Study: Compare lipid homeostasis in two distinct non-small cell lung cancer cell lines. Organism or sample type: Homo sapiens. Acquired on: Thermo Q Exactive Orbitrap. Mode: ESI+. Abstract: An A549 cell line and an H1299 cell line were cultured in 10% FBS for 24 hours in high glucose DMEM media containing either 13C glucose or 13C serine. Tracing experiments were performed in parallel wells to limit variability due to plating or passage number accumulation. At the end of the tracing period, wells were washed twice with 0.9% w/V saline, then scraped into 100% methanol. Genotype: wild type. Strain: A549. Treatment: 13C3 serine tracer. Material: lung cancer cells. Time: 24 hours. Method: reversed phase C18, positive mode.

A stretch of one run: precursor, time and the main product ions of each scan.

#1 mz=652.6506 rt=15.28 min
- 266.2746 [100]
- 284.2852 [12]
- 253.2713 [11]
- 265.2712 [7]
- 264.2682 [3]
- 368.3867 [2]
- 634.6379 [1]
- 283.2827 [1]
- 84.0716 [1]

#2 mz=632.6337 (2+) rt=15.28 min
- 264.2680 [100]
- 282.2787 [13]
- 252.2681 [11]
- 82.0650 [2]
- 368.3868 [2]
- 81.0696 [1]
- 56.0496 [1]

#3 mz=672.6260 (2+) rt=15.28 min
- 672.6247 [100]
- 250.8535 [1]
- 601.3474 [1]
- 171.3988 [1]
- 106.7533 [1]
- 300.7291 [1]
- 443.0176 [1]
- 173.4662 [1]
- 133.3857 [1]
- 62.7492 [1]
- 56.6332 [1]

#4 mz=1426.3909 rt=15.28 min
- 299.0609 [100]
- 239.0947 [93]
- 225.0426 [66]
- 167.0553 [62]
- 359.0279 [54]
- 355.0697 [44]
- 285.0091 [41]
- 300.0619 [26]
- 149.0446 [23]
- 221.0840 [23]
- 240.0955 [19]
- 344.9750 [19]
- 356.0689 [17]
- 360.0266 [16]

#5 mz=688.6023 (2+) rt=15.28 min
- 484.5707 [100]
- 310.8162 [65]
- 313.7964 [61]
- 189.9954 [58]
- 103.8491 [56]
- 55.2929 [53]
- 60.7835 [53]
- 68.6069 [49]
- 57.4513 [49]
- 67.4912 [45]
- 57.1107 [42]

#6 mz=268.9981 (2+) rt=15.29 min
- 104.9921 [100]
- 186.9953 [7]
- 62.9818 [3]
- 181.0829 [1]

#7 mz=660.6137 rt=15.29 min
- 171.0138 [100]
- 266.2747 [46]
- 391.3045 [34]
- 643.5880 [25]
- 153.0030 [24]
- 155.0187 [24]
- 407.2998 [5]
- 339.9724 [4]
- 281.3206 [4]
- 517.5267 [4]
- 593.0404 [4]
- 599.3618 [4]
- 496.4747 [4]
- 351.8675 [4]

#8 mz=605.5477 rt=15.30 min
- 605.5485 [100]
- 91.9974 [24]
- 123.1172 [14]
- 135.1162 [13]
- 195.0704 [11]
- 79.9147 [10]

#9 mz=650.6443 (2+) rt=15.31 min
- 264.2679 [100]
- 282.2787 [13]
- 252.2677 [10]
- 82.0650 [2]
- 368.3880 [2]
- 95.0854 [1]
- 632.6319 [1]
- 81.0696 [1]
- 109.1011 [1]
- 56.0497 [1]
- 69.0700 [1]

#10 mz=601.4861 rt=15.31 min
- 229.0014 [100]
- 214.9855 [64]
- 601.4844 [50]
- 213.0062 [48]
- 247.0121 [31]
- 197.0110 [22]
- 232.9963 [18]
- 297.0983 [18]
- 391.0629 [17]
- 388.0527 [17]
- 199.0234 [16]

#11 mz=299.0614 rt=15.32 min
- 285.0273 [100]
- 283.0486 [46]
- 299.0627 [26]
- 267.0178 [10]
- 91.0570 [10]
- 268.9960 [10]
- 73.0469 [7]
- 281.0604 [7]
- 227.0381 [6]

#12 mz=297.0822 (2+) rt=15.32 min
- 299.0610 [100]
- 283.0298 [20]
- 281.0502 [10]
- 266.9983 [3]
- 91.0572 [3]
- 225.0423 [2]
- 73.0467 [2]
- 265.0184 [2]

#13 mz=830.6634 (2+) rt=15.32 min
- 184.0730 [100]
- 689.6417 [50]
- 95.0854 [17]
- 81.0698 [14]
- 71.0853 [12]
- 83.0855 [10]
- 97.1012 [10]
- 69.0698 [9]
- 109.1010 [8]
- 85.1010 [7]
- 697.8160 [6]
- 67.0541 [6]
- 698.3570 [6]
- 61.9839 [6]

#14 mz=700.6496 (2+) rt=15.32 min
- 700.6467 [100]
- 171.0138 [13]
- 575.8866 [9]
- 272.8086 [8]
- 135.0725 [8]
- 247.9235 [8]
- 90.4782 [7]
- 138.5820 [7]
- 190.0011 [7]
- 191.0259 [7]
- 77.5227 [7]
- 72.6815 [7]
- 98.1585 [7]
- 68.2295 [6]

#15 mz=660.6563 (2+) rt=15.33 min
- 266.2747 [100]
- 171.0136 [83]
- 391.3062 [26]
- 643.5856 [19]
- 155.0191 [16]
- 153.0035 [16]
- 284.2856 [13]
- 253.2714 [12]
- 294.3060 [7]
- 265.2718 [5]
- 484.9276 [5]
- 137.0083 [4]
- 356.4064 [3]
- 574.8952 [3]

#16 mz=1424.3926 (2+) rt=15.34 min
- 299.0605 [100]
- 239.0941 [77]
- 359.0278 [69]
- 225.0424 [64]
- 355.0682 [41]
- 167.0549 [39]
- 285.0085 [25]
- 149.0449 [22]
- 281.0494 [17]
- 418.7253 [15]
- 412.0974 [15]
- 344.9751 [14]
- 745.3027 [13]
- 221.0827 [13]

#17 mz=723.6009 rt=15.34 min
- 723.5985 [100]
- 378.9100 [10]
- 86.3458 [9]
- 60.3424 [9]
- 352.7639 [9]
- 126.3515 [8]
- 73.1862 [8]
- 55.3143 [8]
- 55.1903 [7]

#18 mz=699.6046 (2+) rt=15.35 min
- 171.0133 [100]
- 331.2601 [26]
- 105.0700 [22]
- 155.0190 [20]
- 405.3206 [19]
- 657.5973 [19]
- 517.8705 [17]
- 151.0242 [17]
- 581.9117 [16]
- 600.0183 [16]
- 299.9588 [16]
- 90.1454 [15]
- 186.4301 [14]
- 188.1541 [14]

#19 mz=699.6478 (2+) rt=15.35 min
- 699.6430 [100]
- 171.0140 [88]
- 391.3057 [35]
- 355.3028 [23]
- 405.3201 [22]
- 169.0343 [18]
- 410.3549 [17]
- 185.0305 [16]
- 437.9696 [16]
- 291.7596 [15]
- 265.9449 [15]
- 144.1483 [14]
- 230.4852 [14]
- 114.8539 [13]

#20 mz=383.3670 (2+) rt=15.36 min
- 383.3701 [100]
- 95.0852 [72]
- 81.0697 [44]
- 123.1165 [41]
- 301.2097 [40]
- 175.1477 [32]
- 149.1324 [32]
- 109.1009 [30]
- 147.1163 [30]
- 161.1321 [29]
- 301.2872 [28]
- 97.1009 [27]
- 57.0700 [26]
- 83.0855 [25]

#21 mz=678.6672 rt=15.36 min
- 266.2747 [100]
- 284.2854 [11]
- 253.2710 [10]
- 294.3064 [7]
- 265.2696 [5]
- 332.2080 [3]
- 81.0696 [3]
- 84.0720 [3]
- 54.0549 [3]

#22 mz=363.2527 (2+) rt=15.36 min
- 149.0230 [100]
- 57.0700 [96]
- 91.9984 [4]
- 99.1168 [3]
- 136.6879 [2]
- 167.0343 [2]
- 80.8060 [2]
- 136.9376 [2]
- 53.3171 [1]
- 56.1591 [1]

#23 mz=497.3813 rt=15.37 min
- 497.3801 [100]
- 128.9396 [61]
- 455.1239 [54]
- 212.1093 [48]
- 84.9762 [46]
- 121.1450 [46]
- 208.8313 [45]
- 60.9905 [44]
- 67.9638 [43]

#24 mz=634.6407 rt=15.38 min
- 266.2747 [100]
- 284.2849 [14]
- 253.2720 [11]
- 265.2708 [8]
- 84.0718 [3]
- 264.2668 [2]
- 368.3892 [2]
- 91.9979 [2]
- 556.7058 [2]
- 289.9813 [2]
- 192.9377 [2]
- 81.0695 [1]
- 256.0531 [1]
- 57.0703 [1]

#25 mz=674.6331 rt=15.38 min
- 674.6310 [100]
- 491.4041 [5]
- 362.7432 [4]
- 89.0811 [4]
- 56.9430 [3]

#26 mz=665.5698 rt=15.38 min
- 100.1119 [100]
- 383.3991 [78]
- 381.3831 [69]
- 647.6426 [57]
- 665.5695 [55]
- 364.3560 [25]
- 117.1376 [22]
- 91.9974 [19]
- 119.9304 [15]
- 62.9258 [13]
- 100.9687 [12]
- 58.9961 [12]

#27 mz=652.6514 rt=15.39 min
- 266.2746 [100]
- 284.2847 [15]
- 253.2718 [12]
- 91.9979 [6]
- 266.2458 [5]
- 104.9096 [5]
- 614.2721 [5]
- 513.1136 [4]
- 265.2715 [4]
- 185.7824 [4]
- 185.9268 [4]
- 231.0065 [4]
- 314.0439 [3]

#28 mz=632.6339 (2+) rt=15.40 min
- 264.2678 [100]
- 282.2784 [17]
- 252.2682 [12]
- 500.7203 [5]
- 647.7142 [5]
- 305.0690 [5]
- 82.0652 [4]
- 287.1829 [4]
- 95.7278 [4]
- 214.8463 [4]
- 207.3739 [4]
- 243.4573 [4]
- 166.5986 [4]
- 79.2595 [4]

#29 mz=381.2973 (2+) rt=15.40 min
- 381.2928 [100]
- 91.9992 [38]
- 172.6021 [23]
- 69.0693 [20]
- 358.8550 [18]
- 276.6766 [18]
- 166.3356 [18]
- 103.1348 [18]
- 148.6604 [17]
- 59.2581 [14]
- 50.7641 [13]

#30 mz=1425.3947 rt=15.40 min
- 299.0602 [100]
- 225.0424 [61]
- 359.0266 [44]
- 167.0544 [42]
- 239.0932 [41]
- 285.0089 [33]
- 355.0681 [30]
- 360.0271 [25]
- 221.0835 [24]
- 1081.3268 [22]
- 1061.2662 [22]
- 274.9692 [22]
- 308.8726 [21]
- 652.2747 [21]

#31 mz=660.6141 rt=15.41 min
- 171.0136 [100]
- 266.2746 [100]
- 391.3047 [35]
- 643.5842 [22]
- 153.0026 [21]
- 155.0185 [20]
- 284.2851 [13]
- 253.2710 [11]
- 294.3077 [6]
- 505.4292 [5]
- 265.2720 [5]
- 374.7033 [4]
- 328.2335 [4]
- 76.8841 [4]

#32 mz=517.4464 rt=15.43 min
- 91.9979 [100]
- 89.0311 [91]
- 57.0185 [73]
- 96.0426 [62]

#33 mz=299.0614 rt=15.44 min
- 285.0275 [100]
- 283.0495 [40]
- 299.0613 [22]
- 268.9956 [14]
- 227.0392 [9]
- 91.0576 [9]
- 135.0025 [9]
- 73.0468 [8]
- 281.0544 [8]
- 62.9819 [7]
- 116.1129 [6]
- 81.0696 [5]
- 75.9093 [5]

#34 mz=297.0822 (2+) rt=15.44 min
- 299.0611 [100]
- 283.0300 [19]
- 281.0504 [10]
- 266.9986 [4]
- 91.0572 [3]
- 225.0425 [2]
- 73.0468 [2]
- 265.0192 [2]

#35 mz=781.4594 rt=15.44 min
- 95.0851 [100]
- 347.4076 [77]
- 640.0411 [74]
- 81.0699 [73]
- 512.5801 [71]
- 262.2581 [70]
- 444.9769 [66]
- 112.1524 [58]

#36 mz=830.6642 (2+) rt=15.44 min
- 689.6392 [100]
- 184.0734 [82]
- 95.0855 [30]
- 109.1010 [25]
- 121.1006 [20]
- 71.0854 [19]
- 81.0700 [17]
- 97.1009 [15]
- 695.8007 [14]
- 308.2918 [14]
- 83.0854 [13]
- 569.0858 [13]
- 288.9184 [12]
- 69.0697 [12]

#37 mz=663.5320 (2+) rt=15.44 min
- 495.2665 [100]
- 439.2024 [72]
- 551.3241 [29]
- 383.1407 [25]
- 91.9986 [21]
- 607.3863 [20]
- 389.3622 [12]
- 201.0142 [12]
- 279.2119 [11]
- 103.2290 [11]
- 145.6903 [10]
- 63.0133 [10]
- 60.0509 [10]
- 53.7533 [9]

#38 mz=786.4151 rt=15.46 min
- 184.0725 [100]
- 91.9920 [37]
- 421.3382 [23]
- 483.8748 [23]
- 433.6714 [23]
- 671.9008 [22]
- 682.2308 [22]
- 239.2300 [21]
- 289.9316 [20]
- 238.9441 [20]
- 58.9773 [20]

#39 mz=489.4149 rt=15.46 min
- 332.1227 [100]
- 153.8981 [94]
- 356.0104 [89]
- 81.9134 [75]
- 80.0279 [72]
- 66.0615 [65]

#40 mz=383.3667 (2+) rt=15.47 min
- 383.3681 [100]
- 81.0697 [55]
- 301.2115 [53]
- 95.0852 [52]
- 109.1008 [48]
- 149.1317 [34]
- 229.1946 [31]
- 97.1010 [31]
- 123.1165 [27]
- 161.1319 [26]
- 163.1477 [25]
- 301.2875 [25]
- 147.1163 [22]
- 83.0853 [22]

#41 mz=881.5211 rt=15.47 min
- 254.9988 [100]
- 240.9826 [73]
- 256.9782 [63]
- 401.1090 [59]
- 184.0734 [55]
- 268.9770 [54]
- 254.9619 [44]
- 488.9868 [37]
- 196.0408 [32]
- 270.9908 [32]
- 160.9025 [31]
- 67.9997 [28]

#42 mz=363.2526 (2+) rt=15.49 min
- 149.0231 [100]
- 57.0700 [96]
- 99.1167 [3]
- 91.9971 [2]
- 272.1864 [2]
- 269.6335 [2]
- 174.7751 [2]
- 200.3631 [2]
- 225.9376 [2]
- 137.1905 [2]
- 271.0925 [2]
- 107.3442 [2]
- 51.4152 [1]
- 62.3600 [1]

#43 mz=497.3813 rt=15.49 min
- 497.3803 [100]
- 311.3708 [52]
- 101.9660 [46]
- 125.0844 [44]

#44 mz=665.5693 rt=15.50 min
- 381.3835 [100]
- 383.3988 [91]
- 100.1115 [91]
- 647.6388 [68]
- 665.5648 [36]
- 91.9971 [30]
- 366.3731 [24]
- 271.1705 [22]
- 322.8102 [21]
- 232.8253 [20]
- 273.0545 [18]
- 100.1063 [18]
- 117.8562 [18]

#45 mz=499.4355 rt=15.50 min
- 171.0137 [100]
- 153.0030 [19]
- 155.0187 [18]
- 239.1125 [17]
- 475.4008 [8]
- 391.3051 [8]
- 223.1176 [5]
- 137.0085 [3]
- 221.1020 [3]
- 451.0215 [2]
- 134.9927 [2]
- 181.2243 [2]
- 219.2230 [2]
- 361.9628 [2]

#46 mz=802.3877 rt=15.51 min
- 527.7755 [100]
- 184.0732 [94]
- 600.7355 [88]
- 711.6545 [80]
- 697.4539 [77]
- 355.3533 [70]
- 129.1529 [68]
- 275.3025 [67]
- 102.9919 [65]
- 404.7536 [64]

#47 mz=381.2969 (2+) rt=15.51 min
- 381.2928 [100]
- 214.9839 [28]
- 229.0012 [26]
- 354.1721 [25]
- 151.1680 [24]
- 63.2583 [23]
- 146.7722 [22]
- 272.7076 [22]
- 300.5266 [22]
- 174.2484 [21]
- 171.9040 [21]
- 196.0244 [20]
- 83.7970 [20]
- 175.7236 [19]

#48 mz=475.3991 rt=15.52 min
- 171.0138 [100]
- 354.6706 [30]
- 347.2253 [29]
- 307.1085 [29]
- 53.8947 [28]
- 88.0373 [27]
- 130.0949 [26]
- 64.9773 [23]

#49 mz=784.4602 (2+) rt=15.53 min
- 637.2161 [100]
- 483.7749 [98]
- 81.0699 [96]
- 433.0537 [96]
- 184.0729 [95]
- 352.3763 [95]
- 57.0704 [92]
- 86.4691 [88]
- 95.0848 [84]
- 74.1523 [83]
- 109.1007 [83]
- 68.3814 [82]
- 108.3410 [78]
- 234.3961 [77]

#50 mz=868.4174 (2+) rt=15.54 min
- 104.9921 [100]
- 141.3539 [9]
- 678.8837 [9]
- 121.3762 [8]
- 146.9811 [8]
- 601.3315 [8]
- 343.0728 [8]
- 245.2512 [7]
- 361.7741 [7]
- 64.9272 [7]
- 172.0294 [6]
- 69.4885 [6]
- 61.4266 [5]

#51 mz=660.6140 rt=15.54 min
- 171.0136 [100]
- 391.3051 [41]
- 643.5877 [29]
- 153.0033 [22]
- 155.0189 [20]
- 264.2586 [13]
- 407.2993 [7]
- 137.0078 [5]
- 266.2741 [5]
- 221.0818 [4]
- 112.1005 [4]
- 166.9024 [4]
- 59.9753 [3]

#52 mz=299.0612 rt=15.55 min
- 285.0267 [100]
- 283.0490 [46]
- 299.0626 [43]
- 135.0028 [15]
- 268.9961 [15]
- 91.0572 [11]
- 227.0402 [10]
- 281.0591 [9]
- 62.9819 [8]
- 57.8984 [7]

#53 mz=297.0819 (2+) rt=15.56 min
- 299.0610 [100]
- 283.0298 [19]
- 281.0503 [10]
- 266.9985 [4]
- 91.0572 [3]
- 225.0427 [3]
- 73.0467 [2]
- 265.0186 [2]

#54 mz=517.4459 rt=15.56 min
- 91.9915 [100]
- 171.0140 [74]
- 57.0697 [52]
- 272.1170 [45]
- 83.1201 [43]
- 190.7955 [40]
- 215.0164 [37]

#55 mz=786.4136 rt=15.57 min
- 184.0732 [100]
- 240.9028 [87]
- 266.8502 [83]
- 463.2061 [82]
- 89.0439 [81]
- 85.0762 [75]

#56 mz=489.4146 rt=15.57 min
- 215.5588 [100]
- 103.0321 [99]
- 120.8319 [83]
- 98.9324 [83]
- 147.2128 [82]
- 64.1169 [81]
- 215.2968 [81]
- 131.4626 [80]
- 211.2857 [78]
- 104.5459 [75]
- 51.7377 [71]
- 104.5530 [65]
- 56.1150 [59]

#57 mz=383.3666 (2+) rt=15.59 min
- 383.3665 [100]
- 95.0855 [72]
- 301.2095 [66]
- 81.0697 [58]
- 109.1009 [38]
- 149.1324 [35]
- 57.0698 [32]
- 123.1167 [32]
- 161.1331 [32]
- 71.0856 [30]
- 97.1011 [28]
- 217.1956 [27]
- 107.0851 [26]
- 175.1479 [25]

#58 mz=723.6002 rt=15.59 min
- 723.6006 [100]
- 99.9320 [10]
- 154.1826 [10]
- 213.9903 [9]
- 53.0022 [8]

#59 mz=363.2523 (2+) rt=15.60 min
- 149.0230 [100]
- 57.0700 [96]
- 91.9982 [4]
- 99.1167 [3]
- 167.0337 [3]
- 270.7627 [2]
- 266.6806 [2]
- 76.0973 [2]
- 359.4240 [2]
- 132.1061 [2]
- 152.0927 [2]
- 85.3940 [1]
- 108.2462 [1]
- 60.3156 [1]

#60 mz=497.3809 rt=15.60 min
- 497.3794 [100]
- 240.0143 [39]
- 391.9819 [38]
- 73.9739 [38]
- 359.1076 [37]
- 83.8846 [32]

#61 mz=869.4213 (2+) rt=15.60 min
- 104.9922 [100]
- 146.9818 [41]
- 174.5583 [28]
- 349.8560 [26]
- 184.5920 [25]
- 579.0603 [24]
- 155.1513 [23]
- 174.6856 [22]
- 95.4553 [22]
- 103.1906 [19]
- 103.7585 [19]

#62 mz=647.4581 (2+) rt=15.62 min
- 647.4537 [100]
- 347.1735 [26]
- 57.0700 [22]
- 291.1134 [20]
- 147.1168 [18]
- 441.2885 [17]
- 591.3865 [7]
- 203.7113 [7]
- 484.4293 [7]
- 189.1644 [7]
- 452.7891 [7]
- 147.5777 [6]
- 91.9913 [6]
- 361.2932 [6]

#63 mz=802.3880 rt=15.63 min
- 272.3365 [100]
- 274.1499 [85]
- 158.0954 [68]
- 205.0571 [65]
- 74.0191 [55]

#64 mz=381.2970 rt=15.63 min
- 381.2935 [100]
- 214.9868 [20]
- 98.0094 [17]
- 198.1076 [16]
- 137.0932 [16]

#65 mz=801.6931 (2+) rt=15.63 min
- 801.6985 [100]
- 184.0739 [81]
- 115.2777 [54]
- 96.3880 [48]
- 91.4384 [48]
- 97.4095 [45]
- 83.0860 [45]
- 70.0726 [44]
- 57.0702 [43]
- 98.4504 [43]

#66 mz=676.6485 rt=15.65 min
- 676.6486 [100]
- 177.8685 [8]
- 91.9982 [7]
- 174.1242 [7]
- 82.9653 [7]

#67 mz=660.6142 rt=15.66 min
- 171.0137 [100]
- 391.3064 [27]
- 155.0193 [23]
- 643.5893 [21]
- 153.0032 [17]
- 91.9914 [7]
- 407.2982 [4]
- 118.9480 [4]
- 67.0481 [4]
- 137.0078 [4]
- 63.9800 [3]

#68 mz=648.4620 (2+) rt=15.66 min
- 648.4576 [100]
- 442.2905 [19]
- 57.0700 [18]
- 356.0821 [17]
- 291.1142 [16]
- 95.8074 [15]
- 266.2757 [14]
- 147.1167 [14]
- 485.0825 [13]
- 63.1807 [13]
- 215.7211 [13]
- 390.8065 [12]
- 65.3879 [12]
- 113.8970 [12]

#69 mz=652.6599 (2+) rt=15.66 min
- 634.6539 [100]
- 284.2936 [61]
- 368.3871 [42]
- 266.2781 [36]
- 60.0444 [28]
- 616.6360 [23]
- 219.5128 [20]
- 383.5025 [20]
- 230.3543 [18]
- 321.0404 [17]
- 174.0921 [17]
- 458.8307 [16]
- 269.3431 [16]
- 304.2106 [16]

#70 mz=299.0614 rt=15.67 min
- 285.0274 [100]
- 283.0480 [48]
- 299.0617 [30]
- 268.9948 [20]
- 91.0573 [13]
- 135.0026 [13]
- 73.0468 [10]
- 267.0144 [9]
- 240.2418 [6]
- 82.9445 [6]
- 111.0971 [5]
- 59.0205 [5]
- 62.9815 [5]

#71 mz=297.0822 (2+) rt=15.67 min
- 299.0610 [100]
- 283.0298 [18]
- 281.0501 [10]
- 266.9981 [4]
- 225.0424 [3]
- 91.0572 [3]
- 73.0466 [2]
- 265.0185 [1]

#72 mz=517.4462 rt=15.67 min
- 171.0125 [100]
- 371.0188 [98]
- 457.8095 [93]
- 297.8719 [92]
- 104.9917 [88]
- 426.8475 [83]
- 341.3799 [82]
- 88.9871 [74]

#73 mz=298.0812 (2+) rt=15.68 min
- 300.0616 [100]
- 284.0305 [19]
- 282.0504 [8]
- 267.9987 [4]
- 226.0427 [3]
- 73.0467 [2]
- 91.0572 [2]
- 283.0303 [1]

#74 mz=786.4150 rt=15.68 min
- 184.0732 [100]
- 91.9978 [66]
- 245.7205 [33]
- 111.9808 [31]

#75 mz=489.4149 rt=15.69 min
- 489.4132 [100]
- 419.3179 [91]
- 184.7892 [89]
- 170.0511 [89]
- 400.2896 [87]
- 356.3977 [87]
- 232.7364 [86]
- 273.3196 [85]
- 166.1678 [85]
- 66.9186 [83]
- 214.9349 [76]

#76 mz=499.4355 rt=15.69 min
- 171.0136 [100]
- 155.0190 [24]
- 153.0033 [19]
- 239.1120 [16]
- 391.3036 [9]
- 475.3983 [9]
- 223.1185 [5]
- 221.1016 [4]
- 137.0085 [3]
- 143.8179 [2]
- 255.7109 [2]
- 356.1430 [2]
- 120.9832 [2]
- 91.9989 [2]

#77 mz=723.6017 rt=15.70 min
- 723.5993 [100]
- 91.9914 [16]
- 208.5028 [10]
- 218.4187 [9]
- 511.8336 [9]
- 185.3738 [9]
- 163.4562 [9]
- 346.4532 [8]
- 76.2937 [8]
- 134.3421 [8]
- 89.5046 [8]
- 54.4405 [7]

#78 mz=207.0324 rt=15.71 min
- 60.0556 [100]
- 207.0320 [79]
- 64.9773 [62]
- 82.9445 [34]

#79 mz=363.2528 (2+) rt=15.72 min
- 149.0231 [100]
- 57.0700 [92]
- 99.1167 [2]
- 104.9921 [2]
- 212.5532 [2]
- 344.4556 [2]
- 120.5512 [2]
- 106.8263 [2]
- 195.6033 [2]
- 174.4951 [2]
- 105.0742 [2]
- 68.1448 [1]
- 55.3835 [1]

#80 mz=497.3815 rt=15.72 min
- 497.3772 [100]
- 138.0743 [57]
- 271.8364 [56]
- 215.7673 [55]
- 343.2235 [51]
- 326.2086 [50]
- 91.0106 [45]
- 68.1011 [41]

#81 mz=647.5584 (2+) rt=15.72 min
- 647.5561 [100]
- 347.1751 [17]
- 57.0700 [17]
- 630.7475 [13]
- 483.5763 [13]
- 265.2745 [13]
- 239.7786 [11]
- 173.7895 [11]
- 217.6087 [11]
- 127.1300 [11]
- 382.7272 [11]
- 355.4314 [10]
- 83.5302 [10]
- 103.1846 [10]

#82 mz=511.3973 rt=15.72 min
- 255.7239 [100]
- 511.3919 [88]
- 253.2486 [80]
- 324.0740 [80]
- 103.0343 [79]

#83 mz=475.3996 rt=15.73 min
- 171.0138 [100]
- 357.1461 [37]
- 424.6130 [28]
- 222.5775 [25]
- 94.9033 [24]
- 77.5228 [22]
- 137.5804 [20]
- 71.7234 [20]
- 75.6826 [19]

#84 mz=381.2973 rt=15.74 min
- 381.2924 [100]
- 91.9986 [33]
- 255.1246 [22]
- 172.1371 [19]
- 149.8115 [18]
- 128.1563 [17]

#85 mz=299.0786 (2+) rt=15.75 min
- 301.0587 [100]
- 285.0277 [17]
- 283.0484 [11]
- 268.9955 [3]
- 73.0468 [3]
- 91.0572 [3]
- 267.0178 [2]
- 135.0022 [1]
- 273.1481 [1]
- 251.9519 [1]
- 272.4921 [1]
- 309.1149 [1]
- 253.3032 [1]
- 227.0399 [1]

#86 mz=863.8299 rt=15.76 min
- 564.5430 [100]
- 481.5630 [66]
- 215.0482 [64]
- 660.7154 [62]
- 214.9446 [61]
- 89.0222 [53]

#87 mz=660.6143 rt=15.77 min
- 171.0136 [100]
- 391.3034 [26]
- 155.0188 [22]
- 643.5856 [21]
- 153.0033 [14]
- 407.2992 [5]
- 264.2576 [4]
- 327.7677 [4]
- 137.0084 [3]
- 216.2478 [3]
- 59.0459 [3]

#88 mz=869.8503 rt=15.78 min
- 91.9970 [100]
- 112.9203 [60]
- 290.8557 [55]
- 220.0818 [52]
- 431.1709 [52]
- 81.0699 [46]

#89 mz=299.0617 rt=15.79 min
- 285.0275 [100]
- 283.0486 [51]
- 299.0625 [38]
- 268.9963 [27]
- 91.0572 [17]
- 227.0401 [9]
- 135.0035 [6]
- 194.8245 [6]
- 80.9476 [6]
- 86.9137 [5]

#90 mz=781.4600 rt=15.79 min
- 466.6549 [100]
- 589.4982 [98]
- 340.0017 [97]
- 97.1010 [95]
- 264.7094 [94]
- 71.0852 [90]
- 287.8161 [90]
- 358.7252 [84]
- 358.0497 [83]
- 111.9880 [81]
- 354.6829 [81]
- 132.9673 [76]
- 72.9215 [67]

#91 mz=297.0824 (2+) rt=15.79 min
- 299.0611 [100]
- 283.0298 [20]
- 281.0502 [11]
- 266.9984 [4]
- 91.0572 [3]
- 225.0426 [3]
- 73.0467 [2]
- 265.0189 [2]
